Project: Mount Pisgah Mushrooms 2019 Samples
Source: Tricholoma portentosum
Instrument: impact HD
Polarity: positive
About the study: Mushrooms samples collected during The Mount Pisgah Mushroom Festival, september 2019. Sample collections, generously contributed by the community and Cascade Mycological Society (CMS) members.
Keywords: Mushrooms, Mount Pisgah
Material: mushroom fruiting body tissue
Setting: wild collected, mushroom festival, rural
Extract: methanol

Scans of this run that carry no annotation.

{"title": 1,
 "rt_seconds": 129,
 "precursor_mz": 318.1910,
 "peaks": [[233.1341,0.08],[223.0905,0.08],[205.0999,0.06],[203.1215,0.07],[199.1623,0.08],[187.1243,0.60],[187.0871,0.06],[173.1081,0.30],[173.0721,0.12],[159.0905,0.90],[152.0844,0.07],[147.0527,0.10],[146.0944,0.39],[143.0956,0.12],[142.0987,0.20],[136.0520,0.07],[129.0779,0.06],[120.0545,0.13],[116.0443,0.15],[114.0641,0.15],[110.0442,0.07],[104.0430,0.10],[102.0270,0.15],[101.0421,0.12],[87.0259,0.09],[86.0667,1.00],[84.0511,0.08],[72.0494,0.15]]}

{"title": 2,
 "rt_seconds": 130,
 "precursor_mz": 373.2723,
 "peaks": [[373.2715,0.06],[258.1299,0.04],[245.1704,0.05],[228.1544,0.06],[224.1586,0.03],[211.1278,0.03],[210.1427,0.06],[200.1578,0.04],[199.1620,0.06],[197.1458,0.06],[187.1248,0.12],[183.1294,0.19],[162.0537,0.03],[161.0695,0.04],[157.1113,0.03],[148.0375,0.03],[147.0534,0.05],[146.0943,0.12],[144.0422,0.08],[138.1036,0.04],[132.0769,0.03],[130.0800,0.05],[129.0772,1.00],[116.0445,0.02],[101.0786,0.04],[86.0667,0.22],[85.0537,0.03],[84.0506,0.46]]}

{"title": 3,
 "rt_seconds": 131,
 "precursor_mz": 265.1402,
 "peaks": [[129.0768,0.03],[121.0574,0.06],[120.0547,1.00],[116.0444,0.27],[110.0448,0.02],[103.0267,0.12],[86.0671,0.02],[84.0505,0.05],[72.0490,0.04],[70.0331,0.07]]}

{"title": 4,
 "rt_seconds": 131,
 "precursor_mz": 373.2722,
 "peaks": [[373.2712,0.05],[258.1305,0.03],[245.1698,0.05],[228.1534,0.06],[211.1268,0.04],[210.1414,0.07],[200.1584,0.05],[199.1604,0.07],[197.1454,0.08],[187.1241,0.16],[185.1086,0.03],[183.1293,0.22],[162.0531,0.04],[161.0706,0.04],[157.1107,0.05],[147.0526,0.08],[146.0940,0.14],[144.0409,0.06],[138.1032,0.04],[130.0801,0.07],[130.0251,0.03],[129.0770,1.00],[116.0440,0.04],[102.0266,0.03],[86.0665,0.23],[84.0503,0.45],[84.0140,0.03],[72.0494,0.03]]}

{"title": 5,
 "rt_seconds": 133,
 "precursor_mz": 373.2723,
 "peaks": [[373.2708,0.07],[258.1293,0.05],[245.1705,0.05],[228.1535,0.07],[210.1420,0.06],[200.1582,0.07],[199.1619,0.09],[197.1454,0.07],[187.1241,0.17],[185.1093,0.06],[183.1288,0.23],[162.0543,0.04],[161.0697,0.08],[157.1118,0.12],[147.0532,0.19],[146.0940,0.17],[144.0419,0.11],[138.1029,0.05],[130.0802,0.07],[130.0246,0.05],[129.0771,1.00],[116.0441,0.11],[102.0267,0.08],[101.0796,0.05],[86.0665,0.48],[84.0506,0.61],[84.0142,0.04],[72.0489,0.05]]}

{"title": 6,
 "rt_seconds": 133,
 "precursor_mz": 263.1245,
 "peaks": [[121.0579,0.07],[120.0545,1.00],[116.0442,0.28],[110.0441,0.03],[103.0264,0.10],[93.0419,0.03],[86.0669,0.06],[84.0504,0.03],[70.0331,0.07]]}

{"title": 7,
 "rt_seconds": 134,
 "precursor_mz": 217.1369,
 "peaks": [[177.0270,0.04],[170.0710,0.06],[169.0486,0.06],[167.0596,0.06],[167.0366,0.05],[164.0233,0.05],[158.9844,0.04],[147.0991,0.04],[146.0941,0.48],[145.0766,0.08],[145.0569,0.04],[144.0572,0.15],[130.0412,0.13],[129.0766,0.05],[127.0084,0.04],[120.0547,0.14],[111.0490,0.05],[110.0427,0.20],[103.0266,0.05],[98.9460,0.04],[96.9803,0.05],[93.0157,0.05],[91.0252,0.09],[86.0664,1.00],[84.0523,0.08],[84.0124,0.08],[83.0187,0.05],[70.0312,0.05]]}

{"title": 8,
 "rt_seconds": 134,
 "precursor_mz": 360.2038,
 "peaks": [[245.0968,0.06],[231.1532,0.05],[215.1208,0.10],[202.1077,0.05],[201.1045,1.00],[197.1099,0.14],[196.1253,0.11],[185.1448,0.35],[184.0960,0.07],[183.0926,0.84],[156.0795,0.22],[155.0958,0.07],[148.0367,0.12],[138.0673,0.22],[136.0512,0.05],[132.0773,0.18],[129.0781,0.07],[129.0420,0.05],[120.0547,0.12],[116.0436,0.10],[110.0444,0.08],[105.0381,0.06],[102.0269,0.36],[86.0667,0.77],[84.0501,0.06],[84.0142,0.23],[72.0488,0.39],[70.0334,0.09]]}

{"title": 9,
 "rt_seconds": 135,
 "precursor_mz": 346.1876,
 "peaks": [[329.1005,0.07],[215.1214,0.57],[215.0849,0.11],[201.1047,0.48],[199.1614,0.18],[197.1092,0.26],[187.0878,0.24],[186.1047,0.10],[183.0930,0.07],[170.0969,0.08],[169.0750,0.08],[157.0396,0.05],[156.0796,0.17],[155.0950,0.07],[155.0597,0.05],[146.0936,0.14],[142.0620,0.11],[141.0779,0.23],[132.0772,0.05],[130.0243,0.08],[129.0767,0.05],[127.0616,0.11],[116.0439,0.09],[104.0430,0.14],[102.0272,0.19],[86.0666,1.00],[84.0140,0.12],[72.0488,0.06]]}

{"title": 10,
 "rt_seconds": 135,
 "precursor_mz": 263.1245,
 "peaks": [[129.0775,0.02],[121.0580,0.07],[120.0548,1.00],[116.0439,0.27],[104.0289,0.02],[103.0266,0.12],[93.0410,0.02],[86.0659,0.04],[84.0509,0.03],[70.0329,0.07]]}

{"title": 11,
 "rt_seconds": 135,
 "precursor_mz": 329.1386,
 "peaks": [[217.1003,0.10],[197.1102,0.04],[187.1243,0.03],[185.1458,0.08],[182.0614,0.03],[173.1078,0.11],[169.0389,0.04],[165.0336,0.06],[158.0705,0.03],[152.0114,0.05],[146.0942,0.04],[144.0423,0.04],[143.0937,0.04],[141.0429,0.04],[136.0511,0.12],[129.0774,0.04],[128.0819,0.03],[124.0138,0.03],[123.0179,0.03],[121.0581,0.06],[120.0547,1.00],[116.0445,0.12],[110.0449,0.03],[103.0263,0.07],[86.0664,0.18],[84.0143,0.04],[72.0488,0.05],[70.0330,0.05]]}

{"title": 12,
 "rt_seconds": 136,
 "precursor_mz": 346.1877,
 "peaks": [[215.1212,0.46],[215.0850,0.20],[201.1043,0.60],[197.1086,0.20],[187.0878,0.28],[186.1038,0.21],[183.0934,0.10],[175.0500,0.09],[170.0968,0.09],[169.0761,0.11],[156.0793,0.22],[155.0952,0.08],[155.0587,0.12],[152.0479,0.07],[146.0946,0.15],[142.0623,0.13],[141.0782,0.31],[132.0769,0.06],[130.0247,0.10],[127.0616,0.19],[116.0442,0.07],[115.0241,0.07],[104.0429,0.18],[102.0268,0.21],[88.0098,0.07],[86.0666,1.00],[84.0141,0.17],[72.0491,0.11]]}

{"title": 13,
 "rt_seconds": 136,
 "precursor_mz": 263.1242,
 "peaks": [[129.0775,0.03],[121.0585,0.07],[120.0547,1.00],[117.0467,0.02],[116.0440,0.25],[103.0263,0.13],[93.0414,0.03],[86.0664,0.03],[84.0500,0.02],[70.0328,0.07]]}

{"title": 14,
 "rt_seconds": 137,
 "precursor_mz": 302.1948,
 "peaks": [[231.1550,0.06],[205.0788,0.02],[189.0582,0.02],[188.0505,0.46],[187.0864,0.02],[175.0966,0.05],[173.1085,0.03],[171.0905,0.07],[159.0704,0.06],[158.0941,0.02],[157.1122,0.09],[157.0818,0.02],[146.0362,0.14],[144.0979,0.07],[144.0560,0.03],[143.0939,1.00],[136.0518,0.03],[132.0769,0.07],[132.0564,0.02],[130.0598,0.03],[129.0760,0.11],[116.0418,0.04],[110.0440,0.10],[86.0662,0.35],[84.0504,0.08],[84.0144,0.02],[72.0489,0.44],[70.0328,0.06]]}

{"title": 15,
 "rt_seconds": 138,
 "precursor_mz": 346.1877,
 "peaks": [[215.1213,0.25],[215.0853,0.20],[201.1047,1.00],[200.1207,0.09],[187.0878,0.44],[186.1040,0.14],[183.0926,0.20],[175.0508,0.15],[173.1080,0.09],[169.0760,0.14],[157.0381,0.13],[156.0793,0.33],[155.0954,0.19],[155.0585,0.12],[152.0478,0.08],[146.0943,0.26],[142.0622,0.19],[141.0782,0.40],[130.0251,0.14],[129.0777,0.09],[127.0609,0.19],[115.0241,0.09],[104.0430,0.13],[102.0276,0.11],[88.0099,0.13],[86.0666,0.87],[84.0144,0.10],[72.0490,0.14]]}

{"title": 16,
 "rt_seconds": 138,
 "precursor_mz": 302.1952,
 "peaks": [[231.1536,0.04],[205.0787,0.08],[189.0545,0.06],[188.0510,1.00],[171.0914,0.05],[170.0388,0.03],[159.0697,0.12],[157.1108,0.12],[146.0955,0.07],[146.0374,0.40],[144.0959,0.04],[144.0585,0.09],[143.0944,0.56],[132.0772,0.04],[132.0555,0.04],[131.0570,0.08],[130.0593,0.03],[130.0423,0.03],[129.0778,0.04],[120.0533,0.04],[118.0603,0.03],[118.0393,0.03],[116.0438,0.03],[110.0443,0.07],[86.0668,0.31],[84.0498,0.03],[72.0487,0.33],[70.0327,0.04]]}

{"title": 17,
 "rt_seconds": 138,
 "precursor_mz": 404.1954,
 "peaks": [[389.2186,0.07],[371.2086,0.35],[353.1967,0.23],[324.1887,0.11],[323.1850,1.00],[298.1175,0.08],[277.1772,0.14],[258.1177,0.08],[245.1694,0.15],[230.1220,0.97],[215.1211,0.20],[212.1102,0.40],[210.0939,0.17],[197.1098,0.20],[196.1141,0.23],[194.0980,0.20],[168.0800,0.11],[164.0855,0.64],[162.0542,0.22],[144.0419,0.25],[129.0773,0.12],[128.0823,0.10],[127.0079,0.07],[120.0546,0.10],[116.0447,0.08],[102.0271,0.15],[86.0663,0.47],[84.0147,0.10]]}

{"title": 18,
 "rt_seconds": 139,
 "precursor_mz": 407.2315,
 "peaks": [[389.2221,0.06],[372.2130,0.05],[371.2093,0.27],[354.2008,0.05],[353.1961,0.18],[325.1976,0.06],[324.1891,0.18],[323.1857,1.00],[277.1774,0.12],[258.1198,0.07],[245.1702,0.09],[231.1250,0.11],[230.1222,0.91],[213.1128,0.05],[212.1104,0.36],[210.0943,0.16],[201.1049,0.08],[196.1138,0.22],[194.0989,0.11],[186.0922,0.04],[168.0807,0.09],[165.0889,0.06],[164.0851,0.45],[144.0419,0.06],[138.0310,0.04],[128.0820,0.07],[120.0542,0.12],[86.0666,0.18]]}

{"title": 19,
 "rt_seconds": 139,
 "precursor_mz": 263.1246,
 "peaks": [[121.0579,0.08],[120.0547,1.00],[116.0442,0.24],[103.0263,0.10],[70.0332,0.07]]}

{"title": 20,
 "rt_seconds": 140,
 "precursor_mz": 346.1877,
 "peaks": [[233.1333,0.08],[215.1212,0.07],[215.0857,0.08],[201.1044,0.31],[198.0565,0.09],[188.0908,0.08],[187.0878,1.00],[185.1451,0.15],[183.0928,0.10],[175.0503,0.14],[173.1069,0.09],[169.0748,0.10],[157.0382,0.12],[156.0792,0.11],[155.0947,0.08],[152.0488,0.11],[146.0943,0.26],[142.0623,0.37],[141.0785,0.10],[134.0565,0.11],[130.0250,0.12],[127.0612,0.23],[116.0445,0.08],[115.0242,0.10],[88.0090,0.08],[86.0664,0.60],[84.0505,0.07],[72.0490,0.15]]}

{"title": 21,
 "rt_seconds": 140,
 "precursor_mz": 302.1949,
 "peaks": [[242.1815,0.03],[205.0783,0.10],[195.0712,0.04],[189.0539,0.05],[188.0509,1.00],[183.1283,0.03],[171.0919,0.03],[170.0386,0.07],[159.0701,0.18],[157.1107,0.15],[146.0945,0.12],[146.0363,0.37],[144.0583,0.11],[143.0942,0.39],[132.0771,0.05],[132.0555,0.06],[131.0561,0.11],[130.0410,0.03],[129.0769,0.12],[120.0557,0.03],[118.0396,0.02],[116.0435,0.03],[112.0592,0.03],[110.0440,0.05],[86.0668,0.33],[84.0509,0.05],[72.0488,0.27],[70.0329,0.03]]}

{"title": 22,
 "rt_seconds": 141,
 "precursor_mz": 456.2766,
 "peaks": [[456.2770,0.07],[325.1109,0.09],[296.1846,0.06],[260.1459,0.32],[243.1177,0.06],[227.0863,0.11],[215.1215,0.08],[213.1060,0.19],[201.1036,0.07],[199.1617,0.05],[198.1141,0.07],[197.1089,0.64],[185.1448,0.11],[183.1287,0.07],[170.1153,0.11],[169.1121,1.00],[162.0730,0.07],[161.0702,0.68],[144.0418,0.37],[136.0514,0.07],[129.0771,0.17],[120.0551,0.10],[116.0438,0.12],[110.0431,0.05],[86.0667,0.18],[84.0137,0.06],[72.0490,0.05],[70.0333,0.18]]}

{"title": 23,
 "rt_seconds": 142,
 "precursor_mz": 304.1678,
 "peaks": [[217.1368,0.03],[205.0783,0.09],[189.0542,0.10],[188.0510,1.00],[170.0394,0.08],[160.0722,0.04],[159.0691,0.31],[157.1113,0.21],[147.0965,0.03],[147.0401,0.04],[146.0941,0.45],[146.0367,0.39],[144.0573,0.14],[143.0948,0.04],[132.0566,0.14],[131.0564,0.37],[130.0405,0.05],[129.0776,0.08],[118.0602,0.03],[118.0387,0.03],[113.0442,0.05],[110.0441,0.03],[87.0692,0.03],[87.0255,0.04],[86.0666,0.62],[86.0305,0.03],[84.0495,0.03],[72.0490,0.11]]}

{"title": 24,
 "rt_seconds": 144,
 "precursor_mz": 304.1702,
 "peaks": [[217.1372,0.04],[205.0782,0.09],[189.0542,0.10],[188.0509,1.00],[173.1074,0.05],[170.0386,0.08],[169.1129,0.03],[160.0722,0.02],[159.0691,0.28],[157.1112,0.07],[147.0970,0.03],[147.0399,0.04],[146.0942,0.56],[146.0368,0.34],[144.0573,0.15],[143.0942,0.02],[142.0405,0.02],[132.0565,0.11],[131.0567,0.36],[130.0400,0.06],[118.0386,0.05],[113.0440,0.08],[96.0154,0.05],[87.0254,0.03],[86.0666,0.38],[86.0297,0.05],[74.0285,0.04],[72.0490,0.11]]}

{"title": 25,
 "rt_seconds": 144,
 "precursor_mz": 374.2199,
 "peaks": [[261.1295,0.17],[259.1140,0.11],[213.1412,0.06],[201.1042,0.05],[200.1087,0.05],[199.1616,0.11],[186.1483,0.04],[185.1451,0.50],[183.0928,0.05],[164.0855,0.04],[163.0569,0.06],[162.0544,0.84],[147.0531,0.26],[144.0423,0.52],[143.0937,0.04],[130.0249,0.05],[129.0776,0.16],[120.0543,0.04],[116.0440,0.07],[110.0441,0.04],[102.0271,0.18],[88.0097,0.04],[87.0693,0.07],[86.0666,1.00],[84.0505,0.08],[84.0143,0.11],[72.0490,0.13],[70.0330,0.07]]}

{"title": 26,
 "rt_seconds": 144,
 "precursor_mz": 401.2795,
 "peaks": [[401.2803,1.00],[384.2519,0.24],[228.1654,0.12],[212.1399,0.14],[211.1372,1.00],[211.1015,0.13],[197.1099,0.19],[196.1244,0.11],[187.0880,0.21],[185.1445,0.15],[173.0707,0.14],[169.1119,0.33],[159.0905,0.35],[157.0856,0.24],[146.0946,0.30],[140.0577,0.14],[136.0511,0.10],[129.0766,0.09],[129.0406,0.17],[128.0563,0.11],[116.0445,0.24],[115.0599,0.09],[112.0601,0.34],[110.0443,0.09],[86.0665,0.37],[84.0140,0.09],[72.0488,0.11],[70.0331,0.26]]}

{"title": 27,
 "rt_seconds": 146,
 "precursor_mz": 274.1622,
 "peaks": [[203.1204,0.20],[197.1093,0.02],[171.0925,0.09],[147.0969,0.07],[146.0942,1.00],[144.0985,0.05],[143.0942,0.66],[129.0772,0.03],[129.0415,0.02],[120.0547,0.03],[110.0447,0.03],[101.0425,0.08],[87.0690,0.04],[86.0665,0.73],[84.0131,0.04],[70.0331,0.02]]}

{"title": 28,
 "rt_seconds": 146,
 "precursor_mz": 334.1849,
 "peaks": [[263.1240,0.08],[247.1502,0.09],[201.1049,0.06],[197.1099,0.12],[189.0670,0.07],[187.1241,0.15],[175.0654,0.11],[173.1085,0.06],[171.0546,0.06],[169.1125,0.10],[161.0694,0.36],[159.0544,0.39],[147.0976,0.07],[146.0942,1.00],[143.0577,0.25],[141.0415,0.16],[129.0773,0.06],[120.0547,0.31],[117.0478,0.06],[116.0442,0.91],[114.0287,0.06],[102.0262,0.05],[99.0271,0.08],[98.0313,0.15],[86.0665,0.63],[84.0140,0.06],[74.0283,0.09],[70.0330,0.08]]}

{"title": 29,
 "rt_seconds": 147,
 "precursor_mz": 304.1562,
 "peaks": [[287.1256,0.03],[233.1333,0.06],[205.0781,0.09],[203.1200,0.03],[189.0538,0.10],[188.0509,1.00],[183.0929,0.03],[173.1078,0.12],[170.0388,0.15],[160.0718,0.05],[159.0694,0.60],[157.1107,0.03],[155.0956,0.04],[147.0973,0.03],[147.0394,0.03],[146.0943,0.37],[146.0367,0.42],[144.0572,0.26],[143.0941,0.06],[142.0413,0.06],[132.0560,0.28],[131.0561,0.08],[130.0402,0.12],[118.0389,0.05],[113.0443,0.03],[110.0435,0.03],[86.0665,0.31],[72.0491,0.15]]}

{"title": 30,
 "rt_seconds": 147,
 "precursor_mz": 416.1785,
 "peaks": [[374.1862,0.05],[373.1891,0.17],[372.1862,0.85],[356.1769,0.07],[355.1779,0.21],[354.1752,1.00],[340.1532,0.15],[339.1512,0.73],[338.1425,0.06],[314.1139,0.10],[313.1098,0.52],[296.1007,0.09],[295.0984,0.56],[284.1474,0.08],[277.0866,0.08],[213.1051,0.05],[201.1049,0.06],[201.0743,0.10],[173.1079,0.07],[168.0375,0.22],[167.0297,0.08],[143.0037,0.52],[141.9958,0.18],[118.0596,0.09],[116.0450,0.05],[112.9898,0.06],[110.0444,0.06],[86.0666,0.17]]}

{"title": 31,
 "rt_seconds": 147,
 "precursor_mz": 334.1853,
 "peaks": [[219.1160,0.05],[201.1047,0.12],[197.1094,0.07],[187.1245,0.08],[187.0509,0.06],[175.0655,0.09],[173.1080,0.06],[161.0699,0.11],[159.0540,0.67],[147.0974,0.08],[146.0941,1.00],[143.0943,0.05],[143.0578,0.08],[142.0258,0.07],[141.0421,0.35],[129.0773,0.05],[124.0138,0.10],[120.0546,0.28],[116.0442,0.39],[114.0281,0.13],[113.0429,0.05],[102.0272,0.13],[99.0267,0.09],[98.0319,0.06],[96.0161,0.06],[88.0096,0.06],[86.0664,0.78],[84.0144,0.09]]}

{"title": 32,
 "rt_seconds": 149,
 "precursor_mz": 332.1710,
 "peaks": [[233.1332,0.07],[217.1376,0.05],[201.1047,0.15],[197.1095,0.06],[187.1252,0.06],[187.0512,0.08],[185.1447,0.10],[175.0661,0.06],[173.1075,0.09],[161.0702,0.05],[159.0541,0.81],[147.0972,0.06],[146.0942,1.00],[143.0941,0.07],[142.0262,0.08],[141.0421,0.44],[137.0548,0.07],[136.0516,0.12],[124.0134,0.10],[120.0544,0.09],[116.0435,0.07],[114.0283,0.12],[102.0271,0.14],[99.0274,0.11],[88.0099,0.07],[86.0667,0.82],[84.0142,0.08],[72.0487,0.08]]}

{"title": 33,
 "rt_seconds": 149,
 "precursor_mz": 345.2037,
 "peaks": [[257.1351,0.12],[256.1513,0.23],[231.1179,0.62],[200.0838,0.17],[199.1624,0.12],[197.1100,0.23],[186.1034,0.19],[183.0566,0.27],[182.0718,0.24],[172.0870,0.19],[169.0760,0.18],[166.0284,0.44],[155.0592,0.80],[154.0748,0.74],[146.0943,0.62],[141.0787,0.17],[134.0564,0.19],[132.0769,0.12],[129.0778,0.12],[127.0614,0.19],[116.0440,0.15],[110.0344,0.15],[89.0419,0.15],[86.0667,1.00],[84.0143,0.25],[83.0300,0.17],[72.0493,0.14],[70.0331,0.28]]}

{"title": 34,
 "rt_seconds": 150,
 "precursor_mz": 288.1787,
 "peaks": [[217.1376,0.12],[185.1082,0.03],[170.0738,0.03],[157.1111,0.13],[156.0551,0.04],[147.0973,0.07],[146.0944,1.00],[143.0578,0.06],[132.0772,0.09],[130.0793,0.03],[129.0773,0.38],[120.0541,0.02],[115.0601,0.25],[110.0445,0.04],[87.0693,0.03],[86.0665,0.67],[84.0505,0.03],[72.0491,0.19],[70.0333,0.04]]}

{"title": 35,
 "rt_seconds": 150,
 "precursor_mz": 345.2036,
 "peaks": [[256.1514,0.20],[232.1213,0.20],[231.1175,0.86],[229.1019,0.17],[212.0737,0.27],[197.1087,0.30],[187.0881,0.33],[186.1041,0.15],[183.0565,0.24],[169.0756,0.21],[166.0287,0.34],[155.0589,0.37],[154.0745,0.24],[152.0475,0.36],[146.0941,0.43],[144.0427,0.18],[134.0565,0.23],[132.0776,0.17],[129.0775,0.28],[127.0616,0.30],[116.0446,0.24],[110.0430,0.19],[89.0412,0.19],[86.0666,1.00],[84.0509,0.15],[84.0146,0.23],[72.0489,0.19],[70.0330,0.53]]}

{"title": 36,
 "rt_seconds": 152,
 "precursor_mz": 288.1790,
 "peaks": [[217.1376,0.11],[170.0744,0.04],[157.1113,0.12],[156.0570,0.03],[147.0973,0.07],[146.0943,1.00],[144.0566,0.05],[143.0578,0.06],[132.0767,0.04],[129.0771,0.18],[120.0548,0.02],[115.0601,0.21],[110.0441,0.03],[87.0687,0.03],[86.0665,0.65],[84.0508,0.03],[72.0490,0.10],[70.0331,0.03]]}

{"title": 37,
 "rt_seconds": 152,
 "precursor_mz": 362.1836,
 "peaks": [[247.1494,0.08],[243.1173,0.22],[229.1019,0.14],[219.1318,0.12],[217.0648,0.13],[215.1212,0.11],[201.1047,0.31],[199.0536,0.07],[197.1093,0.41],[189.0678,0.71],[183.0931,0.21],[171.0551,0.27],[154.0271,0.21],[153.0433,0.10],[146.0944,0.79],[144.0423,1.00],[132.0771,0.19],[129.0770,0.12],[129.0409,0.16],[126.0294,0.57],[120.0549,0.85],[116.0444,0.18],[110.0438,0.08],[102.0273,0.26],[86.0668,0.69],[84.0145,0.19],[72.0484,0.15],[70.0331,0.09]]}

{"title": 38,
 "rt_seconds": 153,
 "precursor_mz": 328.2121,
 "peaks": [[253.1528,0.04],[243.1543,0.18],[231.1547,0.07],[229.1378,0.06],[217.1355,0.06],[216.1252,0.06],[215.1214,1.00],[211.1255,0.04],[197.1095,0.12],[185.1447,0.22],[185.0732,0.05],[183.1300,0.11],[170.1164,0.06],[169.1126,0.70],[157.0755,0.18],[155.0592,0.04],[146.0938,0.09],[136.0516,0.13],[132.0778,0.09],[129.0780,0.13],[120.0559,0.09],[118.0590,0.04],[110.0449,0.04],[86.0667,0.56],[84.0504,0.09],[84.0141,0.06],[72.0489,0.18],[70.0333,0.74]]}

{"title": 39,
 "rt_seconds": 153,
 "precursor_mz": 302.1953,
 "peaks": [[243.1554,0.03],[231.1537,0.05],[203.1204,0.06],[183.1295,0.02],[171.1266,0.02],[171.0914,0.12],[170.0392,0.04],[159.0693,0.17],[158.0945,0.02],[155.0601,0.03],[144.0974,0.07],[144.0783,0.04],[144.0573,0.03],[143.0944,1.00],[133.0814,0.04],[132.0773,0.62],[132.0571,0.07],[130.0399,0.02],[129.0775,0.06],[127.0623,0.07],[120.0547,0.03],[116.0443,0.02],[100.0480,0.02],[86.0667,0.07],[84.0510,0.07],[73.0527,0.02],[72.0491,0.73],[70.0332,0.08]]}

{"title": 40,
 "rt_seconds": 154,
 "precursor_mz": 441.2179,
 "peaks": [[423.2074,0.08],[406.1979,0.08],[405.1953,0.29],[387.1834,0.19],[359.1816,0.06],[358.1746,0.24],[357.1720,1.00],[311.1641,0.08],[292.1056,0.09],[279.1566,0.09],[264.1084,0.08],[244.0818,0.16],[231.1256,0.10],[230.1221,0.82],[213.1091,0.08],[212.1107,0.24],[198.0724,0.11],[196.1140,0.12],[194.0987,0.11],[166.0653,0.06],[165.0886,0.06],[164.0856,0.44],[144.0421,0.12],[136.0513,0.09],[129.0776,0.06],[120.0546,0.20],[96.0156,0.06],[86.0666,0.19]]}

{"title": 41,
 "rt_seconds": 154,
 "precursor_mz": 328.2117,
 "peaks": [[244.1572,0.04],[243.1549,0.43],[231.1557,0.04],[217.1367,0.11],[215.1218,0.10],[213.1410,0.05],[185.1447,0.46],[185.0739,0.08],[183.1297,0.09],[173.1078,0.15],[171.1284,0.03],[170.0403,0.05],[169.1127,0.04],[157.0749,0.34],[155.0582,0.04],[146.0942,0.13],[136.0513,0.07],[129.0770,0.15],[128.0807,0.03],[120.0551,0.08],[118.0597,0.04],[116.0441,0.04],[110.0434,0.08],[87.0699,0.03],[86.0667,1.00],[84.0508,0.05],[72.0487,0.26],[70.0331,0.30]]}

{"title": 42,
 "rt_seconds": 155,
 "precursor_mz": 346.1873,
 "peaks": [[257.1344,0.16],[236.1332,0.06],[201.0687,0.11],[199.1617,0.09],[197.1098,0.40],[187.1241,0.34],[187.0884,0.27],[175.0870,0.09],[173.0709,0.87],[170.0396,0.06],[169.0764,0.10],[159.0695,0.07],[155.0589,0.53],[147.0980,0.09],[146.0944,1.00],[143.0951,0.06],[143.0037,0.09],[132.0768,0.14],[130.0614,0.25],[129.0774,0.11],[128.0450,0.07],[127.0614,0.09],[120.0543,0.11],[110.0375,0.07],[102.0269,0.71],[86.0666,0.91],[84.0146,0.24],[72.0491,0.13]]}

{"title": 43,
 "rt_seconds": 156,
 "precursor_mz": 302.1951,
 "peaks": [[285.1099,0.07],[283.0937,0.04],[243.1557,0.07],[203.1221,0.05],[172.0546,0.04],[170.0387,0.19],[160.0727,0.10],[159.0697,1.00],[155.0599,0.08],[144.0774,0.05],[144.0571,0.12],[143.0957,0.15],[142.0994,0.22],[142.0428,0.07],[132.0769,0.16],[132.0560,0.39],[130.0402,0.18],[129.0769,0.14],[127.0614,0.27],[125.0442,0.05],[120.0551,0.07],[116.0439,0.08],[114.0278,0.08],[110.0453,0.04],[86.0664,0.11],[84.0508,0.08],[72.0492,0.14],[70.0332,0.23]]}

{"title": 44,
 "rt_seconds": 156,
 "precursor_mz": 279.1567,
 "peaks": [[166.0648,0.13],[131.0248,0.02],[121.0582,0.06],[120.0547,0.67],[103.0264,0.04],[87.0701,0.05],[86.0666,1.00],[69.0378,0.09]]}

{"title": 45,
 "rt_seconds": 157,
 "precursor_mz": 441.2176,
 "peaks": [[423.2068,0.07],[406.1986,0.06],[405.1949,0.25],[387.1830,0.18],[359.1843,0.05],[358.1749,0.22],[357.1717,0.91],[310.1176,0.05],[292.1051,0.10],[279.1572,0.06],[244.0813,0.18],[234.0963,0.06],[231.1251,0.11],[230.1221,1.00],[217.1009,0.05],[213.1080,0.13],[212.1104,0.28],[196.1141,0.16],[194.0985,0.12],[168.0807,0.07],[166.0643,0.07],[165.0889,0.06],[164.0854,0.55],[136.0516,0.09],[128.0822,0.05],[120.0545,0.11],[96.0156,0.09],[86.0666,0.19]]}

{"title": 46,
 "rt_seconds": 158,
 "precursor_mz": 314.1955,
 "peaks": [[312.1793,0.04],[266.1709,0.07],[244.1585,0.12],[243.1547,1.00],[201.1043,0.02],[199.1617,0.02],[183.1298,0.10],[169.0751,0.14],[158.0938,0.02],[147.0959,0.03],[146.0942,0.24],[141.0782,0.37],[136.0521,0.03],[129.0772,0.07],[120.0551,0.07],[116.0436,0.03],[110.0435,0.11],[98.0312,0.04],[95.0318,0.02],[86.0667,0.28],[84.0508,0.08],[84.0142,0.02],[70.0331,0.64]]}

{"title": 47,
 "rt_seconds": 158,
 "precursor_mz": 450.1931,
 "peaks": [[320.1537,0.03],[319.1480,0.19],[318.1451,1.00],[301.1357,0.04],[300.1335,0.20],[282.1215,0.03],[185.1444,0.02],[120.0546,0.03],[86.0665,0.04]]}

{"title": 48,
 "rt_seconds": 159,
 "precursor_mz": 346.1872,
 "peaks": [[243.1546,0.11],[236.1323,0.06],[215.1221,0.05],[197.1092,0.06],[188.1277,0.07],[187.1244,1.00],[175.0885,0.05],[173.0716,0.06],[171.0907,0.05],[169.1121,0.06],[155.0590,0.04],[146.0940,0.13],[143.0945,0.09],[142.0988,0.16],[136.0528,0.04],[130.0614,0.12],[129.0776,0.10],[124.0867,0.04],[120.0547,0.15],[116.0430,0.04],[110.0441,0.07],[102.0268,0.10],[101.0430,0.10],[86.0665,0.35],[84.0508,0.06],[84.0142,0.07],[74.0287,0.08],[70.0329,0.08]]}

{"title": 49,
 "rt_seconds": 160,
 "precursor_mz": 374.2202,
 "peaks": [[236.1326,0.05],[225.1058,0.04],[216.1241,0.09],[215.1214,1.00],[203.0840,0.10],[199.1621,0.16],[198.1127,0.07],[197.1097,0.67],[196.1266,0.05],[181.0771,0.07],[171.0954,0.04],[170.0966,0.21],[169.1121,0.05],[159.0690,0.06],[152.0850,0.04],[148.0379,0.05],[146.0938,0.08],[143.0946,0.05],[140.0467,0.07],[132.0773,0.16],[129.0773,0.07],[129.0411,0.28],[110.0441,0.05],[102.0269,0.25],[87.0702,0.05],[86.0666,0.91],[84.0142,0.15],[70.0333,0.04]]}

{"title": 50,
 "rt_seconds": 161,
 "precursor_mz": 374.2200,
 "peaks": [[261.1298,0.05],[236.1340,0.15],[215.1213,0.34],[209.0737,0.04],[199.1617,0.19],[197.1095,0.26],[196.1256,0.05],[181.0762,0.09],[171.0939,0.04],[170.0968,0.09],[159.0694,0.10],[148.0374,0.09],[146.0940,0.06],[144.0572,0.04],[143.0947,0.07],[141.0787,0.04],[132.0777,0.08],[129.0773,0.09],[129.0403,0.13],[120.0542,0.06],[116.0451,0.06],[110.0443,0.06],[102.0267,0.15],[87.0703,0.05],[86.0666,1.00],[84.0510,0.04],[84.0141,0.13],[70.0330,0.07]]}

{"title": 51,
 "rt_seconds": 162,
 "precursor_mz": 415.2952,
 "peaks": [[415.2971,0.38],[413.2443,0.23],[398.2700,0.09],[229.1376,0.11],[225.1543,0.45],[215.1209,0.19],[209.0747,0.12],[201.1043,0.28],[188.0517,0.09],[187.0880,0.48],[185.1445,0.14],[183.1289,0.15],[173.1077,0.57],[171.1284,0.12],[160.0938,0.10],[159.0904,1.00],[157.0852,0.09],[146.0941,0.14],[143.0037,0.10],[136.0515,0.19],[129.0770,0.12],[120.0544,0.10],[116.0443,0.50],[112.0601,0.18],[110.0439,0.15],[86.0666,0.72],[72.0496,0.12],[70.0331,0.16]]}
